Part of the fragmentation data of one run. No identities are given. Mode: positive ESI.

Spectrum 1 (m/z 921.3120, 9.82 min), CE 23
above 40% of base peak: 102.1274, 221.0842, 225.0428, 239.0950, 295.1029, 296.1039, 369.1227
10-40%: 149.0449, 184.0733, 222.0846, 240.0951, 299.0625, 370.1226, 737.6427

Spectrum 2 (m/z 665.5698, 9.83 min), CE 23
above 40% of base peak: 665.5688
below 10%: 76.9394, 99.9253, 100.1260, 170.7915, 407.0953, 495.5059, 531.6362, 552.3330, 553.3342, 608.3938, 609.3971

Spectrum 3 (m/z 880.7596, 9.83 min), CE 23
above 40% of base peak: 355.0697, 356.0709, 551.5021, 589.4818, 597.4876, 598.4907, 600.5054
10-40%: 184.0733, 223.0635, 261.2213, 277.2159, 299.0613, 357.0693, 862.7348

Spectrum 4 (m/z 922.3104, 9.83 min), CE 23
above 40% of base peak: 184.0731, 239.0947, 295.1031
10-40%: 221.0846, 241.0920, 296.1046, 297.1000, 299.0617, 369.1213, 370.1236, 371.1193, 640.5662, 862.6378, 863.6472

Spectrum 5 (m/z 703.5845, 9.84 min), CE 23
above 40% of base peak: 703.5839

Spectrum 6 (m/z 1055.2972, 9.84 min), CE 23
above 40% of base peak: 299.0616, 355.0698, 356.0705
10-40%: 221.0843, 225.0428, 239.0948, 281.0511, 300.0626, 357.0670, 359.0282, 415.0363, 429.0881, 430.0891, 431.0862

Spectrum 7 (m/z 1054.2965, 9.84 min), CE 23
above 40% of base peak: 299.0616, 355.0700
10-40%: 221.0845, 225.0429, 239.0949, 281.0510, 295.1032, 359.0282, 415.0366, 429.0887, 503.1073
below 10%: 149.0447, 167.0554, 341.0175

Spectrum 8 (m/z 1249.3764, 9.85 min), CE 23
above 40% of base peak: 237.0792
10-40%: 238.0795
below 10%: 135.8450, 163.0606, 223.0634, 239.0754, 240.7927, 311.0984, 312.0987, 355.0698, 458.1021, 481.7527, 483.5537, 703.5856

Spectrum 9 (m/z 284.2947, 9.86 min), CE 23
above 40% of base peak: 284.2946
below 10%: 202.0659, 252.1159

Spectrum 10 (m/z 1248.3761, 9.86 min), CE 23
above 40% of base peak: 237.0791
below 10%: 133.1498, 163.0603, 174.0937, 233.0332, 257.8871, 311.0985, 355.0714, 358.2756, 503.1028, 703.5827, 704.5903, 868.1930, 975.7219

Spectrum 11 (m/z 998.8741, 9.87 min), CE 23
above 40% of base peak: 152.8984, 259.2450, 419.8810, 703.5874, 753.9717

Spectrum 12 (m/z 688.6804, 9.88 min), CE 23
above 40% of base peak: 338.3417, 339.3450, 688.6804
10-40%: 321.3154, 322.3188, 350.3421, 351.3455
below 10%: 202.0890, 296.8342, 357.0667, 431.0862, 628.5930, 646.5917, 671.6204

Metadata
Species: Homo sapiens
Mass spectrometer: Thermo Orbitrap Exploris 240
Study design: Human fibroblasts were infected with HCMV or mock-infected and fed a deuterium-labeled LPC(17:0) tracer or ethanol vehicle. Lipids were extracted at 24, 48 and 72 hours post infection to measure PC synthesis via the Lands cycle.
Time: 72 hours post infection
Material: cultured fibroblast cells
Strain: HFF-hTERT fibroblasts
Treatment: HCMV infection (TB40/E-GFP)
Sample: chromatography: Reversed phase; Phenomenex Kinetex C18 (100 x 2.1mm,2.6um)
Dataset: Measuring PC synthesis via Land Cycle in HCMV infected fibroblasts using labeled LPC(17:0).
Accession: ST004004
